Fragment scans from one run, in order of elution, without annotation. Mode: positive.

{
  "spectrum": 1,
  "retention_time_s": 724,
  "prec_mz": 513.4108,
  "mass_to_charge": [513.4089,283.2619,256.2628,85.1027,111.1168,233.1281,249.1834,274.2687,355.1852,469.3449],
  "int": [1.000,0.205,0.156,0.135,0.127,0.118,0.114,0.112,0.112,0.110]
}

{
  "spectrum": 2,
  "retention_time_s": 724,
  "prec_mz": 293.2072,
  "mass_to_charge": [115.9641,117.9607,211.9464,149.1036,109.0687,247.1668,262.0726,195.9627,119.9558,158.9656],
  "int": [1.000,0.548,0.107,0.075,0.071,0.067,0.065,0.063,0.060,0.060]
}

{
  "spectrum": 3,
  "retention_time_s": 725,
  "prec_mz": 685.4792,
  "mass_to_charge": [389.2455,409.2619,447.2911,467.3026,496.8262,621.4230,438.2856,525.3459,380.2454,438.7927],
  "int": [1.000,0.831,0.831,0.780,0.694,0.673,0.643,0.633,0.607,0.602]
}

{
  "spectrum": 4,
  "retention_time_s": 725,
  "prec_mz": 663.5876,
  "mass_to_charge": [663.5823,291.2361,214.0913,192.1084,178.1261,272.2609,467.2972,363.1069,389.2502,446.0009],
  "int": [1.000,0.190,0.119,0.112,0.104,0.104,0.102,0.096,0.096,0.094]
}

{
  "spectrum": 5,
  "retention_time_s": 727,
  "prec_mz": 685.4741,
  "mass_to_charge": [563.3748,505.3248,467.3012,389.2493,447.2924,525.3468,526.3484,679.4535,438.7850,351.2240],
  "int": [1.000,0.682,0.536,0.515,0.472,0.461,0.400,0.387,0.357,0.349]
}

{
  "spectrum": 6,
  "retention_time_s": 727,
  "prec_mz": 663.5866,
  "mass_to_charge": [663.5843,108.0870,661.4440,521.4571,133.0944,191.1812,525.3411,372.3120,261.1402,365.2237],
  "int": [1.000,0.160,0.152,0.129,0.121,0.113,0.109,0.099,0.098,0.096]
}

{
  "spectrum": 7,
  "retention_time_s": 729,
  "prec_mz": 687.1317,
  "mass_to_charge": [687.1336,685.4278,447.2900,505.3311,409.2651,525.3458,679.4618,186.1223,496.8271,621.4164],
  "int": [1.000,0.189,0.094,0.085,0.078,0.076,0.075,0.072,0.072,0.069]
}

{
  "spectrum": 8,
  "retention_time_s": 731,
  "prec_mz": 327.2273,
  "mass_to_charge": [327.2288,233.9002,210.8833,325.2103,192.8769,220.8724,217.8802,215.8868,230.8632,116.9672],
  "int": [1.000,0.251,0.248,0.209,0.189,0.186,0.185,0.164,0.158,0.146]
}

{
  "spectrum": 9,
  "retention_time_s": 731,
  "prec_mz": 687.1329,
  "mass_to_charge": [687.1332,389.2476,380.2458,685.4385,467.3083,438.2885,409.2606,447.2913,679.4578,438.7913],
  "int": [1.000,0.144,0.142,0.132,0.098,0.098,0.093,0.085,0.079,0.068]
}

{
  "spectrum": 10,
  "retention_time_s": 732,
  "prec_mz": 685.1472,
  "mass_to_charge": [679.4527,438.2841,389.2471,505.3321,563.3745,447.2940,438.7862,117.0915,467.8041,467.3074],
  "int": [1.000,0.979,0.796,0.701,0.567,0.564,0.559,0.554,0.549,0.534]
}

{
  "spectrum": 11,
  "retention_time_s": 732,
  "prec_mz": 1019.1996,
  "mass_to_charge": [1019.2095,157.1232,622.3995,679.4572,447.2833,969.6472,117.0913,233.1707,235.1497,313.1927],
  "int": [1.000,0.152,0.103,0.099,0.091,0.091,0.088,0.087,0.086,0.086]
}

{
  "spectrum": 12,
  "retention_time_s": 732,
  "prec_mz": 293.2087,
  "mass_to_charge": [115.9632,117.9588,229.9566,211.9462,119.9549,116.9717,127.9623,108.0973,126.9704,120.0806],
  "int": [1.000,0.538,0.300,0.292,0.172,0.120,0.120,0.115,0.113,0.112]
}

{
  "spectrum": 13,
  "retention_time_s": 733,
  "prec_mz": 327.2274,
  "mass_to_charge": [327.2262,215.8876,220.8688,238.8760,230.8665,217.8820,243.8818,115.9645,233.8986,192.8715],
  "int": [1.000,0.401,0.290,0.259,0.249,0.242,0.228,0.224,0.218,0.203]
}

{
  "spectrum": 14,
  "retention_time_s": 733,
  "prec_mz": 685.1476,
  "mass_to_charge": [389.2469,467.3009,505.3318,621.4123,438.2840,563.3788,554.8606,175.1334,680.4572,351.2173],
  "int": [1.000,0.706,0.639,0.566,0.544,0.491,0.425,0.370,0.346,0.343]
}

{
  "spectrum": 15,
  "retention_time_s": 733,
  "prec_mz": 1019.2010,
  "mass_to_charge": [1019.2031,795.5632,796.5562,621.4092,331.2113,563.3765,564.3897,175.1304,505.3254,680.4669],
  "int": [1.000,0.135,0.135,0.133,0.122,0.117,0.112,0.110,0.099,0.097]
}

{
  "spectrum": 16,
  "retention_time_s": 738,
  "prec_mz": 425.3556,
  "mass_to_charge": [425.3564,215.0386,259.0884,173.0156,174.0169,144.9915,115.9639,191.0038,199.0253,147.0090],
  "int": [1.000,0.301,0.253,0.249,0.249,0.234,0.221,0.201,0.201,0.199]
}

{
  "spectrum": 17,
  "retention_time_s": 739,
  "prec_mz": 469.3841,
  "mass_to_charge": [469.3852,339.1867,189.0064,345.1978,201.0069,194.0003,215.0416,350.1420,180.9947,355.1663],
  "int": [1.000,0.156,0.139,0.095,0.091,0.086,0.086,0.086,0.083,0.079]
}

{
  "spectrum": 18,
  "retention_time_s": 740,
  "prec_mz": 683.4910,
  "mass_to_charge": [447.2916,438.2848,117.0905,467.3052,621.4127,563.3770,505.3330,389.2426,679.4596,496.3284],
  "int": [1.000,0.979,0.958,0.922,0.723,0.694,0.593,0.590,0.580,0.569]
}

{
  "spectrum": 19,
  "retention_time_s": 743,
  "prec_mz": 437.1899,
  "mass_to_charge": [437.1926,199.0348,435.2652,338.1690,101.0729,189.0029,253.0735,185.0418,255.0863,333.1780],
  "int": [1.000,0.215,0.135,0.128,0.125,0.123,0.115,0.113,0.112,0.112]
}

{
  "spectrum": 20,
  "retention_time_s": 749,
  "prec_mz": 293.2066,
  "mass_to_charge": [115.9632,117.9578,118.9656,229.9534,133.9737,139.1236,76.9333,126.9680,205.1643,211.9435],
  "int": [1.000,0.461,0.206,0.146,0.112,0.110,0.107,0.107,0.101,0.101]
}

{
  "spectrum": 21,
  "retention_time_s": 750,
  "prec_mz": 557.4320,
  "mass_to_charge": [557.4307,417.2256,163.0359,393.1887,142.9427,132.1009,149.0573,343.2505,131.0294,232.9853],
  "int": [1.000,0.132,0.117,0.110,0.108,0.105,0.105,0.105,0.102,0.102]
}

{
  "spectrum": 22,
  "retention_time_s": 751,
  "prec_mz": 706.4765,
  "mass_to_charge": [706.4742,704.7947,429.2786,467.3068,495.3036,496.3214,409.2536,607.3840,380.2474,94.1282],
  "int": [1.000,0.146,0.143,0.142,0.134,0.133,0.122,0.116,0.110,0.107]
}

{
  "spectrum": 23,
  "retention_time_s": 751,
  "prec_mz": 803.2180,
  "mass_to_charge": [803.2167,800.4797,583.4234,737.5087,795.5426,793.5503,496.8291,371.7405,371.2366,157.1008],
  "int": [1.000,0.242,0.216,0.213,0.213,0.204,0.199,0.192,0.185,0.180]
}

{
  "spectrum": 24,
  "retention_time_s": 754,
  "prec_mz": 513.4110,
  "mass_to_charge": [513.4081,343.2225,283.2609,346.0958,256.2662,345.2089,284.2566,511.2089,467.3143,305.1747],
  "int": [1.000,0.146,0.143,0.140,0.132,0.121,0.107,0.094,0.089,0.084]
}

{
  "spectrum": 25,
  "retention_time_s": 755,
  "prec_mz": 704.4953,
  "mass_to_charge": [438.7873,313.1985,467.3050,679.4648,244.1634,206.1378,505.3340,117.0896,342.2118,380.7430],
  "int": [1.000,0.964,0.934,0.873,0.716,0.650,0.640,0.634,0.574,0.568]
}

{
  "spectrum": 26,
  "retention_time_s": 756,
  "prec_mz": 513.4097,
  "mass_to_charge": [513.4112,343.2188,283.2605,256.2637,257.0894,138.0611,318.7841,127.0398,289.9587,178.0227],
  "int": [1.000,0.167,0.150,0.126,0.088,0.080,0.080,0.077,0.075,0.072]
}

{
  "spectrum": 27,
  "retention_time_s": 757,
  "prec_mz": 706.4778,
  "mass_to_charge": [706.4781,186.1195,554.3643,380.2443,438.2818,505.3329,467.8044,409.2643,467.3016,380.7418],
  "int": [1.000,0.177,0.156,0.102,0.090,0.089,0.088,0.088,0.088,0.087]
}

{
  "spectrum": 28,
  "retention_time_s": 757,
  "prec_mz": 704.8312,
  "mass_to_charge": [409.2673,525.3472,438.2840,447.2905,496.3199,679.4532,186.1219,389.2466,373.2219,157.0997],
  "int": [1.000,0.958,0.834,0.830,0.765,0.714,0.687,0.664,0.641,0.627]
}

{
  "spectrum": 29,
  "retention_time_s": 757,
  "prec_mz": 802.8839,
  "mass_to_charge": [802.8751,563.3766,380.2462,641.4230,409.2587,525.8564,737.5046,496.3325,389.2379,57.0405],
  "int": [1.000,0.415,0.396,0.359,0.333,0.330,0.302,0.299,0.293,0.280]
}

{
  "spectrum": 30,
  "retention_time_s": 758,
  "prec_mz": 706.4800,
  "mass_to_charge": [706.4771,505.3286,525.3419,679.4441,409.2645,380.7428,313.1960,563.3810,467.3087,186.1212],
  "int": [1.000,0.101,0.097,0.087,0.087,0.081,0.067,0.063,0.060,0.054]
}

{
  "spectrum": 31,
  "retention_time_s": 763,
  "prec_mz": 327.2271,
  "mass_to_charge": [327.2266,233.9002,325.2177,230.8803,230.8615,220.8680,215.8892,245.8746,235.8987,230.8718],
  "int": [1.000,0.193,0.191,0.168,0.155,0.141,0.136,0.134,0.133,0.127]
}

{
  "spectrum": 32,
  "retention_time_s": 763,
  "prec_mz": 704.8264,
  "mass_to_charge": [467.3029,371.2432,621.4152,679.4562,505.3283,496.8221,447.2854,380.2434,525.3547,342.2177],
  "int": [1.000,0.682,0.652,0.628,0.623,0.620,0.593,0.581,0.581,0.552]
}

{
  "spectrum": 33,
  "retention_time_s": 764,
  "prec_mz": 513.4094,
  "mass_to_charge": [513.4105,256.2609,343.2249,511.3887,283.2635,207.1307,293.1592,184.9877,325.2598,237.0198],
  "int": [1.000,0.364,0.296,0.183,0.166,0.164,0.146,0.140,0.138,0.135]
}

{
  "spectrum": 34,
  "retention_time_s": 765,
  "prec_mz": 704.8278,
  "mass_to_charge": [467.3065,438.2868,371.2357,409.7643,621.4176,563.3713,679.4506,380.7389,447.2896,505.3319],
  "int": [1.000,0.912,0.873,0.759,0.713,0.690,0.690,0.665,0.665,0.639]
}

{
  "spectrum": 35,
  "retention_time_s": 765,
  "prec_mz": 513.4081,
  "mass_to_charge": [513.4095,283.2639,256.2623,343.2191,333.2921,435.9578,164.0298,327.2185,158.9702,146.9101],
  "int": [1.000,0.269,0.250,0.202,0.191,0.143,0.137,0.137,0.132,0.128]
}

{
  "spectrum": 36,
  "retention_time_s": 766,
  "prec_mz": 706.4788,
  "mass_to_charge": [706.4794,409.2657,438.7849,380.2384,525.8354,679.4517,389.2506,438.2842,525.3500,233.1725],
  "int": [1.000,0.089,0.082,0.077,0.076,0.069,0.064,0.059,0.059,0.059]
}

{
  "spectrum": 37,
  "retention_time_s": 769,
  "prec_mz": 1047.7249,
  "mass_to_charge": [1047.7185,853.5858,912.6293,313.1981,679.4575,563.3715,117.0954,445.2955,185.1146,621.4157],
  "int": [1.000,0.274,0.226,0.189,0.183,0.174,0.172,0.172,0.161,0.157]
}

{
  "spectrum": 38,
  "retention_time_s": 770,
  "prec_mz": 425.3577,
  "mass_to_charge": [425.3575,170.9951,187.0095,185.0078,128.9614,174.9920,337.1627,225.0449,88.1139,176.9911],
  "int": [1.000,0.231,0.217,0.209,0.204,0.204,0.160,0.155,0.149,0.146]
}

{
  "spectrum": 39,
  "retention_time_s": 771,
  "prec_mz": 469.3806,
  "mass_to_charge": [469.3827,115.8703,339.1749,119.9800,181.0585,174.9851,158.9700,207.0702,251.1349,134.1050],
  "int": [1.000,0.130,0.124,0.122,0.112,0.109,0.106,0.104,0.095,0.094]
}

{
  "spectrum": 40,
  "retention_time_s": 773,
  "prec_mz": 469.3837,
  "mass_to_charge": [469.3829,185.0116,466.5307,187.0054,196.9875,118.9750,162.0119,238.7699,301.2054,355.1318],
  "int": [1.000,0.125,0.111,0.107,0.100,0.099,0.092,0.092,0.091,0.087]
}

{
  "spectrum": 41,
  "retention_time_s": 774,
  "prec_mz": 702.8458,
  "mass_to_charge": [467.3024,447.2909,438.2905,409.2618,371.2372,389.2481,621.4153,117.0914,612.9127,563.3743],
  "int": [1.000,0.946,0.850,0.695,0.653,0.620,0.587,0.569,0.527,0.509]
}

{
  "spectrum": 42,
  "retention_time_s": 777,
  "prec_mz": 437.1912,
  "mass_to_charge": [437.1911,167.0318,197.0154,255.0975,117.9550,186.9770,315.1648,167.1089,186.0404,250.0495],
  "int": [1.000,0.129,0.114,0.111,0.107,0.107,0.107,0.101,0.096,0.094]
}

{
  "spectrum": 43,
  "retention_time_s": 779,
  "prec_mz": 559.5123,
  "mass_to_charge": [559.5136,557.4343,327.2365,99.0465,495.1741,557.5145,107.0826,319.1844,325.2035,343.2282],
  "int": [1.000,0.774,0.247,0.221,0.221,0.205,0.195,0.183,0.183,0.177]
}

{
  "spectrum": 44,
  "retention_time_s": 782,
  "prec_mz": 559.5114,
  "mass_to_charge": [559.5085,557.4323,328.2229,233.0726,395.2422,327.2253,301.1210,373.2622,259.9841,511.3734],
  "int": [1.000,0.533,0.144,0.142,0.135,0.130,0.115,0.108,0.105,0.103]
}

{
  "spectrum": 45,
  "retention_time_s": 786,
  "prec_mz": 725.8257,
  "mass_to_charge": [725.8292,685.4342,496.3222,686.4357,380.2575,525.8271,467.3110,186.1055,373.2281,496.8365],
  "int": [1.000,0.457,0.383,0.337,0.317,0.280,0.277,0.257,0.251,0.246]
}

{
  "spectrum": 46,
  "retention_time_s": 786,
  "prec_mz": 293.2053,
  "mass_to_charge": [117.9578,115.9641,229.9555,211.9452,204.1118,249.9205,101.0686,76.9345,128.1396,125.9574],
  "int": [1.000,0.920,0.254,0.115,0.102,0.094,0.092,0.086,0.086,0.081]
}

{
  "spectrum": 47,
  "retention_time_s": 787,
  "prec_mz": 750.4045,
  "mass_to_charge": [709.3729,710.3745,711.3740,712.3732,117.0479,710.5040,158.9599,345.0935,707.1533,232.9848],
  "int": [1.000,0.588,0.293,0.180,0.058,0.057,0.056,0.055,0.050,0.049]
}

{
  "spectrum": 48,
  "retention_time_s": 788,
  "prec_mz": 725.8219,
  "mass_to_charge": [725.8272,685.4498,351.2429,525.3443,686.4357,467.2990,409.2593,371.2246,438.2892,273.1760],
  "int": [1.000,0.517,0.235,0.231,0.227,0.225,0.215,0.204,0.190,0.160]
}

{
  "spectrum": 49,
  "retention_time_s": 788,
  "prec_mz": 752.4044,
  "mass_to_charge": [709.3755,711.3715,710.3766,712.3752,713.3796,693.3571,706.8322,373.2410,262.0364,327.2839],
  "int": [1.000,0.876,0.694,0.283,0.094,0.056,0.056,0.053,0.051,0.051]
}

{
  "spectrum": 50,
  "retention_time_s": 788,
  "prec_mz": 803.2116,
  "mass_to_charge": [803.2179,380.7383,505.3347,466.3026,186.1217,800.4762,583.3836,467.8057,561.3543,525.3529],
  "int": [1.000,0.260,0.260,0.252,0.238,0.225,0.204,0.202,0.200,0.198]
}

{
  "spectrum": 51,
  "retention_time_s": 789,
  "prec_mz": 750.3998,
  "mass_to_charge": [709.3741,711.3760,710.3756,712.3754,693.3367,345.2743],
  "int": [1.000,0.537,0.532,0.152,0.042,0.040]
}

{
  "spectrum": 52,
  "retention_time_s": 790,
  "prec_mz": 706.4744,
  "mass_to_charge": [706.4757,117.0945,641.9316,371.2490,612.9260,101.0686,90.9747,313.2031,603.8953,526.3529],
  "int": [1.000,0.277,0.240,0.188,0.162,0.154,0.150,0.148,0.142,0.140]
}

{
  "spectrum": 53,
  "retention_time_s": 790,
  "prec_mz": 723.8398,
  "mass_to_charge": [438.2846,670.4440,389.2542,685.4257,505.3311,686.4185,467.2936,321.2063,380.2505,496.3300],
  "int": [1.000,0.650,0.641,0.636,0.587,0.578,0.471,0.461,0.461,0.442]
}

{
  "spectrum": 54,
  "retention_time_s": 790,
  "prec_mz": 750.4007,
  "mass_to_charge": [709.3777,710.3747,711.3749,712.3721,693.3378,291.2274],
  "int": [1.000,0.394,0.376,0.119,0.060,0.057]
}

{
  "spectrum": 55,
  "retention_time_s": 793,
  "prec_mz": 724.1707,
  "mass_to_charge": [685.4285,389.2523,496.8350,496.3283,117.0896,525.8568,686.4452,331.2023,641.4500,563.3699],
  "int": [1.000,0.845,0.845,0.778,0.623,0.594,0.570,0.551,0.536,0.488]
}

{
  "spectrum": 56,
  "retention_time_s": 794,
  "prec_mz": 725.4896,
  "mass_to_charge": [725.4901,505.3339,496.3249,244.1710,438.2793,389.2531,525.3448,186.1273,467.8044,175.1317],
  "int": [1.000,0.130,0.128,0.117,0.115,0.100,0.100,0.099,0.096,0.093]
}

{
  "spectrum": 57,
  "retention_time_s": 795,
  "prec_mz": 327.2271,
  "mass_to_charge": [327.2264,192.8677,325.2124,115.9674,217.8801,215.8891,235.8926,220.8660,116.9716,233.8991],
  "int": [1.000,0.184,0.136,0.126,0.123,0.106,0.104,0.102,0.096,0.082]
}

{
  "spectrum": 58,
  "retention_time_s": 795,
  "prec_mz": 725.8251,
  "mass_to_charge": [725.8215,685.4327,656.8232,467.8036,409.2651,496.3223,117.0915,583.8970,389.2488,351.7192],
  "int": [1.000,0.163,0.127,0.124,0.121,0.118,0.118,0.090,0.081,0.076]
}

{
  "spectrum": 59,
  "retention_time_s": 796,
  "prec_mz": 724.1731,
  "mass_to_charge": [496.3268,685.4210,467.3051,505.3261,679.4521,447.2859,525.3365,438.2825,554.8843,621.4096],
  "int": [1.000,0.950,0.766,0.747,0.663,0.632,0.632,0.563,0.552,0.502]
}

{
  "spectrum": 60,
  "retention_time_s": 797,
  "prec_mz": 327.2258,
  "mass_to_charge": [327.2260,220.8640,210.8823,228.8938,217.8856,116.9693,245.8794,263.8879,215.8876,240.8720],
  "int": [1.000,0.232,0.230,0.213,0.182,0.151,0.145,0.136,0.135,0.131]
}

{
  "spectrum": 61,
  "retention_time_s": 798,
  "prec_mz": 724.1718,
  "mass_to_charge": [467.8082,505.3305,409.2633,467.3055,186.1218,447.2895,563.3727,409.7630,343.2248,621.4114],
  "int": [1.000,0.993,0.889,0.792,0.729,0.701,0.618,0.542,0.507,0.507]
}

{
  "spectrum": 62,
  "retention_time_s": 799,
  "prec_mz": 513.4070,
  "mass_to_charge": [513.4083,256.2670,287.0606,212.2388,284.2589,327.2223,343.2367,427.2923,287.8054,219.8553],
  "int": [1.000,0.227,0.146,0.130,0.130,0.129,0.129,0.129,0.127,0.125]
}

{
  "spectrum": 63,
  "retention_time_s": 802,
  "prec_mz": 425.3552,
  "mass_to_charge": [425.3540,160.9884,176.9866,102.9534,187.9808,203.0211,175.9908,197.0587,353.1671,359.2370],
  "int": [1.000,0.181,0.109,0.106,0.105,0.105,0.099,0.097,0.097,0.097]
}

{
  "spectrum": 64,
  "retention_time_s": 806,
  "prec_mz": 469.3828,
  "mass_to_charge": [469.3814,467.5381,293.7064,466.5317,353.2510,169.0543,467.2521,134.9971,170.9982,229.0540],
  "int": [1.000,0.137,0.085,0.082,0.078,0.076,0.076,0.072,0.070,0.069]
}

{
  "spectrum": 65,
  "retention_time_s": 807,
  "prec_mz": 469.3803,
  "mass_to_charge": [469.3807,466.5225,211.0850,191.0072,283.2710,143.0135,167.0367,215.0234,180.9913,347.8160],
  "int": [1.000,0.136,0.089,0.084,0.082,0.079,0.077,0.077,0.076,0.076]
}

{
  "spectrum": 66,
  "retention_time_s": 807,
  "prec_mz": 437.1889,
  "mass_to_charge": [437.1880,160.0013,327.2285,289.1085,239.1565,193.0262,267.0503,178.0141,296.1161,174.9929],
  "int": [1.000,0.130,0.115,0.112,0.110,0.109,0.109,0.106,0.104,0.096]
}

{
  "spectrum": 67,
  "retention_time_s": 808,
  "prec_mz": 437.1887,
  "mass_to_charge": [437.1869,325.2117,323.0931,145.0213,168.0323,331.1966,379.2226,397.1803,347.1894,241.0507],
  "int": [1.000,0.154,0.130,0.122,0.119,0.114,0.114,0.109,0.104,0.101]
}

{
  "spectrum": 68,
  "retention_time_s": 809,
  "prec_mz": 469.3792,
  "mass_to_charge": [469.3809,301.2094,203.0308,115.9684,279.1277,189.0042,187.0024,179.0337,113.0798,241.1587],
  "int": [1.000,0.146,0.128,0.117,0.115,0.112,0.111,0.109,0.103,0.103]
}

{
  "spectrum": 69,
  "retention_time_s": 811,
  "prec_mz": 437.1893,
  "mass_to_charge": [437.1908,326.2126,267.1042,393.2187,132.9837,157.0009,128.0314,301.1863,168.0220,185.0123],
  "int": [1.000,0.235,0.177,0.175,0.164,0.158,0.139,0.139,0.133,0.131]
}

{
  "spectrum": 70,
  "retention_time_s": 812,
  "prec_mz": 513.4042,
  "mass_to_charge": [513.4091,283.2585,343.2175,256.2598,204.0887,293.2022,311.3470,297.1774,135.0755,228.2243],
  "int": [1.000,0.142,0.142,0.120,0.101,0.101,0.101,0.098,0.096,0.091]
}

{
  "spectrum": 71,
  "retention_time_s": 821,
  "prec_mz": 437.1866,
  "mass_to_charge": [437.1848,379.0872,126.0508,219.1367,213.0533,184.0014,369.2176,156.9959,353.1635,149.0276],
  "int": [1.000,0.127,0.112,0.112,0.111,0.109,0.109,0.106,0.105,0.102]
}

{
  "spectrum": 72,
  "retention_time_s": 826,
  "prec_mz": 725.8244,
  "mass_to_charge": [725.8282,685.4330,686.4330,247.8345,467.2997,525.8480,438.7834,117.0880,554.8630,438.2866],
  "int": [1.000,0.447,0.192,0.181,0.150,0.145,0.132,0.130,0.128,0.116]
}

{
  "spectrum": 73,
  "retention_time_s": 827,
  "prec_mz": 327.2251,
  "mass_to_charge": [327.2252,325.2069,194.8700,222.8604,233.8938,220.8693,238.8750,217.8853,192.8756,148.0415],
  "int": [1.000,0.247,0.172,0.138,0.133,0.126,0.124,0.115,0.086,0.082]
}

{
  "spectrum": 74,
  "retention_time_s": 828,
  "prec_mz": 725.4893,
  "mass_to_charge": [725.4864,685.4225,389.2458,373.2375,686.4261,554.3715,438.2835,435.1591,691.9770,400.2536],
  "int": [1.000,0.326,0.274,0.250,0.234,0.231,0.220,0.157,0.150,0.136]
}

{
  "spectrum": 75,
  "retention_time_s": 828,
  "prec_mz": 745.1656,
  "mass_to_charge": [745.1697,351.2196,691.4594,555.3922,621.4171,737.4669,215.1413,445.2702,699.1590,505.3288],
  "int": [1.000,0.262,0.196,0.172,0.171,0.165,0.161,0.159,0.157,0.155]
}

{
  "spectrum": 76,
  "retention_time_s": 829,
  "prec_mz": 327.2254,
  "mass_to_charge": [327.2253,215.8844,220.8629,325.2106,116.9766,192.8724,245.8764,233.9026,228.8935,126.9652],
  "int": [1.000,0.163,0.136,0.136,0.123,0.120,0.101,0.085,0.084,0.082]
}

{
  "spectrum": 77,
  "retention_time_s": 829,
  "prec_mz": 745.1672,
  "mass_to_charge": [745.1687,175.1315,380.7428,467.3093,409.2626,525.3515,157.0979,191.1059,554.3502,496.3254],
  "int": [1.000,0.265,0.203,0.198,0.165,0.131,0.124,0.120,0.119,0.117]
}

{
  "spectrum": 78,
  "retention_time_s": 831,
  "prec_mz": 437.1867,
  "mass_to_charge": [437.1888,267.1066,345.2109,435.3231,363.1885,302.3014,131.0288,242.0670,195.0556,202.1678],
  "int": [1.000,0.156,0.146,0.128,0.116,0.111,0.107,0.104,0.102,0.102]
}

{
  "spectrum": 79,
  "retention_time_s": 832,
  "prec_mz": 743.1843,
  "mass_to_charge": [496.3298,157.1216,467.8255,554.3725,186.1206,583.3870,613.3943,505.3287,525.3495,524.8464],
  "int": [1.000,0.834,0.673,0.668,0.596,0.565,0.549,0.539,0.497,0.482]
}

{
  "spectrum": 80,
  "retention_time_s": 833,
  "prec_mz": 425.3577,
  "mass_to_charge": [425.3555,191.0069,170.9875,173.0089,189.0013,174.9980,341.1996,139.0055,151.9730,165.0191],
  "int": [1.000,0.220,0.175,0.172,0.161,0.153,0.150,0.132,0.124,0.122]
}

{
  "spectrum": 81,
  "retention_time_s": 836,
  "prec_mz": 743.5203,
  "mass_to_charge": [313.1975,554.3782,438.7871,380.2383,737.4844,467.8031,525.3459,351.2213,447.2891,409.2679],
  "int": [1.000,0.976,0.856,0.842,0.828,0.775,0.713,0.689,0.670,0.631]
}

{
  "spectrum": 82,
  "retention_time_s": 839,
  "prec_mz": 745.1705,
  "mass_to_charge": [745.1716,525.3496,175.1310,496.3264,438.2795,467.2999,525.8450,409.7711,409.2600,117.0919],
  "int": [1.000,0.140,0.131,0.128,0.106,0.101,0.087,0.086,0.086,0.085]
}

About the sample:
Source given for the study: environmental samples
Instrument: maXis
Preparation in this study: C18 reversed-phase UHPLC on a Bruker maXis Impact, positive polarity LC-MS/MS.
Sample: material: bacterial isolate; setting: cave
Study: Cave Bacteria Metabolic Profiling
Repository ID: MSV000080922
